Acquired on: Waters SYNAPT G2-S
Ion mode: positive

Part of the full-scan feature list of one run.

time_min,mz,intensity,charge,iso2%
13.24,668.647,2.3e3,1,-
13.24,661.528,1.4e3,-,-
13.24,801.602,1.3e3,-,-
13.24,441.317,1.1e3,-,-
13.24,729.518,9.3e2,-,-
13.24,109.081,9.2e2,-,-
13.24,797.616,6.2e2,-,-
13.24,733.629,6.1e2,-,-
13.28,638.635,2.5e3,1,-
13.28,623.534,8.8e2,-,-
13.28,914.714,6.8e2,-,-
13.28,631.646,6.2e2,-,-
13.28,111.084,6.2e2,-,-
13.31,551.526,1.9e3,-,-
13.31,789.606,1.7e3,-,-
13.31,815.627,1.0e3,-,-
13.31,759.615,7.1e2,-,-
13.31,505.410,7.0e2,-,-
13.31,831.614,6.7e2,-,-
13.31,925.653,6.0e2,-,-
13.34,311.270,1.8e3,-,-
13.34,960.739,1.1e3,-,-
13.34,761.563,1.0e3,-,-
13.34,853.657,8.2e2,-,-
13.34,927.771,7.8e2,-,-
13.34,940.709,7.5e2,-,-
13.34,675.620,7.3e2,-,-
13.34,161.089,6.9e2,-,-
13.34,982.723,6.5e2,-,-
13.34,785.587,6.2e2,-,-
13.38,941.742,2.4e3,-,-
13.38,124.093,2.0e3,-,-
13.38,953.695,1.7e3,-,-
13.38,587.490,6.1e2,-,-
13.41,165.121,1.5e3,-,-
13.41,796.649,1.4e3,-,-
13.41,314.291,1.4e3,-,-
13.41,689.542,1.2e3,-,-
13.41,759.577,9.7e2,1,-
13.41,164.126,6.3e2,-,-
13.47,153.120,2.7e3,-,-
13.47,155.136,1.3e3,-,-
13.47,179.137,9.2e2,-,-
13.47,167.136,8.4e2,-,-
13.47,152.125,7.8e2,-,-
13.47,1007.748,6.1e2,-,-
13.50,97.973,1.7e3,-,-
13.50,256.275,1.2e3,-,-
13.50,787.597,1.2e3,-,-
13.50,961.749,8.9e2,-,-
13.50,973.713,8.7e2,-,-
13.50,523.494,7.6e2,-,-
13.50,801.618,7.2e2,-,-
13.50,491.394,6.6e2,-,-
13.50,631.488,6.6e2,-,-
13.54,573.512,3.6e3,-,-
13.54,605.568,1.8e3,-,-
13.54,944.759,1.3e3,-,-
13.54,899.727,1.1e3,-,-
13.54,789.651,8.5e2,-,-
13.54,761.574,8.2e2,-,-
13.54,602.546,8.0e2,-,-
13.54,931.695,7.8e2,-,-
13.54,983.720,7.7e2,-,-
13.54,794.683,7.7e2,-,-
13.54,703.589,7.5e2,-,-
13.54,340.335,7.1e2,-,-
13.54,97.080,6.2e2,-,-
13.57,313.287,6.5e3,-,-
13.57,549.511,2.6e3,-,-
13.57,370.371,2.0e3,-,-
13.57,941.731,2.0e3,-,-
13.57,940.728,1.6e3,-,-
13.57,788.630,9.9e2,-,-
13.57,190.117,9.9e2,-,-
13.57,134.077,9.0e2,-,-
13.57,140.124,8.7e2,-,-
13.57,762.628,8.5e2,1,-
13.57,691.523,8.1e2,-,-
13.57,735.585,7.8e2,-,-
13.57,951.666,7.6e2,-,-
13.57,913.687,7.3e2,-,-
13.57,397.363,7.3e2,-,-
13.57,465.376,6.4e2,-,-
13.60,550.652,6.3e3,1,-
13.60,270.291,2.6e3,-,-
13.60,579.552,2.3e3,-,-
13.60,959.728,1.7e3,-,-
13.60,942.749,1.2e3,-,-
13.60,180.132,1.1e3,-,-
13.60,740.638,1.0e3,-,-
13.60,715.540,9.8e2,-,-
13.60,789.624,9.6e2,-,-
13.60,972.709,9.5e2,-,-
13.60,194.148,8.2e2,-,-
13.60,429.259,8.2e2,-,-
13.60,929.685,7.4e2,-,-
13.60,206.148,6.8e2,-,-
13.60,953.719,6.6e2,-,-
13.60,724.641,6.3e2,-,-
13.60,123.097,6.3e2,-,-
13.66,151.104,2.5e3,-,-
13.66,111.097,2.3e3,-,-
13.66,136.093,1.6e3,-,-
13.66,717.565,1.4e3,-,-
13.66,192.133,1.2e3,-,-
13.66,282.292,1.2e3,-,-
13.66,177.121,1.1e3,-,-
13.66,800.589,1.1e3,-,-
13.66,413.284,1.0e3,-,-
13.66,703.520,8.7e2,-,-
13.66,393.314,7.7e2,-,-
13.66,961.726,7.0e2,-,-
13.70,163.105,1.5e3,-,-
13.70,759.586,1.5e3,-,-
13.70,811.647,1.5e3,-,-
13.70,149.089,1.4e3,-,-
13.70,552.530,8.3e2,-,-
13.70,620.554,7.6e2,-,-
13.70,600.631,6.2e2,-,-
13.73,577.543,1.9e4,1,-
13.73,613.506,2.8e3,-,-
13.73,110.076,2.1e3,-,-
13.73,689.518,1.4e3,-,-
13.73,801.606,1.3e3,-,-
13.73,592.526,1.3e3,-,-
13.73,747.601,1.2e3,-,-
13.73,811.661,1.1e3,1,-
13.73,803.632,9.7e2,-,-
13.73,806.684,8.4e2,-,-
13.73,960.753,7.5e2,-,-
13.73,853.693,6.3e2,-,-
13.76,689.534,2.3e3,-,-
13.76,960.728,1.2e3,-,-
13.76,550.514,1.0e3,-,-
13.76,280.109,9.9e2,-,-
13.76,956.731,9.4e2,-,-
13.76,773.590,9.4e2,-,-
13.76,696.679,8.8e2,-,-
13.76,722.611,8.7e2,-,-
13.76,793.645,7.4e2,-,-
13.76,803.595,6.9e2,-,-
13.80,603.560,1.5e4,-,-
13.80,357.083,1.9e3,-,-
13.80,467.393,1.8e3,-,-
13.80,638.242,1.3e3,-,-
13.80,178.117,1.1e3,-,-
13.80,630.645,1.1e3,1,-
13.80,717.550,1.0e3,-,-
13.80,666.665,1.0e3,1,-
13.80,221.094,9.9e2,-,-
13.80,868.633,9.3e2,-,-
13.80,175.105,9.1e2,-,-
13.80,929.697,8.0e2,-,-
13.80,493.410,7.9e2,-,-
13.80,632.660,7.9e2,-,-
13.80,925.756,7.8e2,-,-
13.80,737.587,7.4e2,-,-
13.80,898.722,7.2e2,-,-
13.80,713.605,7.2e2,-,-
13.80,928.762,6.9e2,-,-
13.80,777.567,6.7e2,-,-
13.83,618.644,8.5e3,-,-
13.83,752.629,1.7e3,1,-
13.83,138.109,1.6e3,-,-
13.83,367.351,1.5e3,-,-
13.83,281.063,1.5e3,-,-
13.83,967.756,1.1e3,1,-
13.83,944.769,1.1e3,-,-
13.83,963.722,1.0e3,1,-
13.83,639.243,9.9e2,-,-
13.83,911.698,8.4e2,-,-
13.83,668.562,8.0e2,-,-
13.83,701.563,8.0e2,-,-
13.83,649.546,7.7e2,-,-
13.83,936.775,7.6e2,-,-
13.83,809.613,7.2e2,-,-
13.89,575.527,3.9e3,1,-
13.89,971.713,1.2e3,-,-
13.89,703.534,9.4e2,-,-
13.89,137.088,9.0e2,-,-
13.89,942.715,8.1e2,-,-
13.89,139.104,8.1e2,-,-
13.89,811.582,7.5e2,-,-
13.89,716.556,7.0e2,-,-
13.89,912.686,6.9e2,-,-
13.92,112.092,2.1e3,-,-
13.92,787.639,2.0e3,1,-
13.92,752.621,1.6e3,-,-
13.92,126.108,1.4e3,-,-
13.92,965.743,1.1e3,1,-
13.92,712.600,1.0e3,-,-
13.92,505.373,9.1e2,-,-
13.92,176.101,7.9e2,-,-
13.92,900.735,7.2e2,-,-
13.92,801.655,6.4e2,-,-
13.92,685.544,6.1e2,-,-
13.96,610.210,7.1e4,1,40
13.96,339.304,1.2e4,1,-
13.96,955.720,1.8e3,-,-
13.96,325.227,1.7e3,-,-
13.96,642.550,1.4e3,-,-
13.96,150.109,1.2e3,-,-
13.96,897.717,1.1e3,-,-
13.96,789.560,9.4e2,-,-
13.96,857.627,8.9e2,-,-
13.96,813.659,8.5e2,-,-
13.96,801.626,8.2e2,-,-
13.96,191.137,7.8e2,-,-
13.96,493.372,7.5e2,-,-
13.96,335.272,7.2e2,-,-
13.96,479.394,7.0e2,-,-
13.96,707.516,7.0e2,-,-
13.96,743.565,7.0e2,-,-
13.99,619.648,3.8e3,-,-
13.99,773.622,1.6e3,-,-
13.99,954.707,1.2e3,-,-
13.99,615.521,1.2e3,-,-
13.99,577.150,8.9e2,-,-
13.99,785.576,8.1e2,-,-
13.99,731.569,7.7e2,-,-
13.99,791.611,6.6e2,-,-
13.99,489.077,6.6e2,-,-
13.99,457.294,6.1e2,-,-
14.03,943.767,1.8e3,-,-
14.03,913.701,1.4e3,-,-
14.03,811.645,1.2e3,-,-
14.03,745.592,1.2e3,-,-
14.03,981.740,1.1e3,-,-
14.03,940.707,9.4e2,-,-
14.03,766.652,9.2e2,-,-
14.03,701.569,8.9e2,-,-
14.03,547.495,8.8e2,-,-
14.03,401.001,7.6e2,-,-
14.03,204.133,6.9e2,-,-
14.06,355.085,8.1e3,-,-
14.06,604.563,5.8e3,-,-
14.06,591.523,3.0e3,-,-
14.06,799.640,1.1e3,-,-
14.06,843.624,1.1e3,-,-
14.06,693.574,1.0e3,-,-
14.06,631.140,9.7e2,-,-
14.06,839.636,9.6e2,-,-
14.06,829.592,7.9e2,-,-
14.06,984.743,7.7e2,-,-
14.06,935.697,7.4e2,-,-
14.06,913.677,6.6e2,-,-
14.06,925.711,6.2e2,-,-
14.12,383.347,9.4e3,-,-
14.12,955.705,4.6e3,-,-
14.12,943.734,2.0e3,1,-
14.12,717.537,1.8e3,-,-
14.12,869.630,1.5e3,-,-
14.12,915.717,1.4e3,-,-
14.12,783.601,1.1e3,-,-
14.12,951.677,1.1e3,-,-
14.12,881.721,1.0e3,-,-
14.12,605.502,9.8e2,-,-
14.12,962.742,9.2e2,-,-
14.12,715.520,8.0e2,-,-
14.12,264.280,7.4e2,-,-
14.12,702.568,6.9e2,-,-
14.12,804.579,6.3e2,-,-
14.15,644.558,4.3e3,1,-
14.15,825.599,2.3e3,1,-
14.15,589.507,1.5e3,-,-
14.15,759.611,1.2e3,-,-
14.15,536.188,1.0e3,-,-
14.15,604.627,9.3e2,-,-
14.15,997.712,8.7e2,-,-
14.15,749.619,8.6e2,-,-
14.15,297.230,7.6e2,-,-
14.15,970.688,6.9e2,-,-
14.15,769.592,6.8e2,-,-
14.15,844.614,6.5e2,-,-
14.15,960.791,6.4e2,-,-
14.19,799.584,3.3e3,1,-
14.19,629.481,3.3e3,-,-
14.19,733.536,2.6e3,1,-
14.19,356.086,2.3e3,-,-
14.19,775.582,1.6e3,-,-
14.19,971.700,1.5e3,-,-
14.19,696.603,1.0e3,1,-
14.19,747.567,1.0e3,-,-
14.19,669.568,8.5e2,-,-
14.19,827.634,7.3e2,-,-
14.19,827.583,7.3e2,-,-
14.19,983.756,7.0e2,-,-
14.22,655.498,1.5e4,-,-
14.22,633.512,9.7e3,1,20
14.22,659.529,9.5e3,1,22
14.22,657.501,2.6e3,-,-
14.22,789.596,2.5e3,1,-
14.22,338.356,2.4e3,-,-
14.22,867.627,2.4e3,1,-
14.22,956.707,2.3e3,-,-
14.22,690.522,1.9e3,1,-
14.22,813.597,1.6e3,-,-
14.22,663.479,1.4e3,-,-
14.22,979.710,1.4e3,1,-
14.22,737.578,1.3e3,-,-
14.22,927.674,1.2e3,-,-
14.22,696.608,1.1e3,1,-
14.22,703.586,1.1e3,-,-
14.22,415.053,1.1e3,-,-
14.22,642.542,1.0e3,-,-
14.22,775.558,1.0e3,-,-
14.22,789.555,9.8e2,-,-
14.22,762.618,8.8e2,-,-
14.22,780.663,8.7e2,-,-
14.22,722.624,8.6e2,-,-
14.22,856.616,8.1e2,-,-
14.22,754.642,7.9e2,-,-
14.22,867.667,7.5e2,-,-
14.22,789.629,7.1e2,-,-
14.22,632.140,6.3e2,-,-
14.22,939.683,6.3e2,-,-
14.22,746.588,6.1e2,-,-
14.25,705.519,3.9e3,1,-
14.25,787.582,3.5e3,1,-
14.25,384.350,3.0e3,-,-
14.25,679.499,2.9e3,1,-
14.25,689.542,2.6e3,-,-
14.25,801.598,2.3e3,1,50
14.25,645.565,1.5e3,-,-
14.25,761.564,1.5e3,1,-
14.25,803.574,1.3e3,-,-
14.25,719.565,1.3e3,-,-
14.25,827.611,1.2e3,-,-
14.25,620.651,1.1e3,-,-
14.25,691.551,1.1e3,-,-
14.25,664.527,1.0e3,-,-
14.25,621.571,9.8e2,-,-
14.25,631.488,8.9e2,-,-
14.25,813.642,8.2e2,-,-
14.25,885.752,7.9e2,-,-
14.25,815.577,7.9e2,-,-
14.25,922.720,7.0e2,-,-
14.25,859.640,6.5e2,-,-
14.25,949.752,6.1e2,-,-
14.31,803.615,2.7e3,1,-
14.31,674.613,2.5e3,1,-
14.31,937.701,2.0e3,1,-
14.31,954.695,1.4e3,-,-
14.31,691.534,1.2e3,-,-
14.31,923.734,1.1e3,-,-
14.31,870.630,1.1e3,-,-
14.31,718.542,1.0e3,-,-
14.31,651.562,9.7e2,1,-
14.31,731.535,9.7e2,-,-
14.31,929.773,9.0e2,-,-
14.31,638.599,8.6e2,-,-
14.31,932.704,6.9e2,-,-
14.31,965.725,6.6e2,-,-
14.35,643.554,1.1e4,-,-
14.35,957.719,4.1e3,1,-
14.35,775.575,2.6e3,1,-
14.35,917.726,1.7e3,-,-
14.35,855.608,1.6e3,-,-
14.35,674.547,1.2e3,-,-
14.35,708.591,1.0e3,-,-
14.35,997.726,9.9e2,1,-
14.35,829.631,9.1e2,-,-
14.35,760.606,8.8e2,-,-
14.38,658.638,4.0e3,1,-
14.38,959.734,3.8e3,1,64
14.38,705.514,3.3e3,-,-
14.38,690.539,3.3e3,-,-
14.38,759.593,2.5e3,-,-
14.38,663.523,2.1e3,-,-
14.38,721.601,1.9e3,-,-
14.38,929.688,1.5e3,-,-
14.38,969.772,1.4e3,-,-
14.42,943.752,4.7e3,-,-
14.42,689.535,3.9e3,-,-
14.42,841.653,3.9e3,-,-
14.42,941.740,3.3e3,-,-
14.42,981.717,2.8e3,-,-
14.46,953.413,2.0e4,-,-
14.46,894.013,1.9e4,-,-
14.46,1021.442,1.8e4,-,-
14.46,1021.585,1.7e4,-,-
14.46,1021.657,1.6e4,-,-
14.46,1100.090,1.3e4,-,-
14.46,1099.939,1.3e4,-,-
14.46,1100.013,1.3e4,-,-
14.46,1100.246,1.1e4,-,-
14.46,1100.170,1.1e4,-,-
14.46,1191.599,9.1e3,-,-
14.46,1191.515,8.8e3,-,-
14.46,1191.430,8.6e3,3,-
14.46,1021.299,8.5e3,2,-
14.46,1099.860,8.3e3,-,-
14.46,841.719,8.3e3,-,-
14.46,1021.872,8.1e3,-,-
14.46,1191.850,7.5e3,-,-
14.46,1099.781,6.3e3,-,-
14.46,1100.399,6.1e3,-,-
14.46,1191.349,5.2e3,3,-
14.46,1099.709,5.0e3,-,-
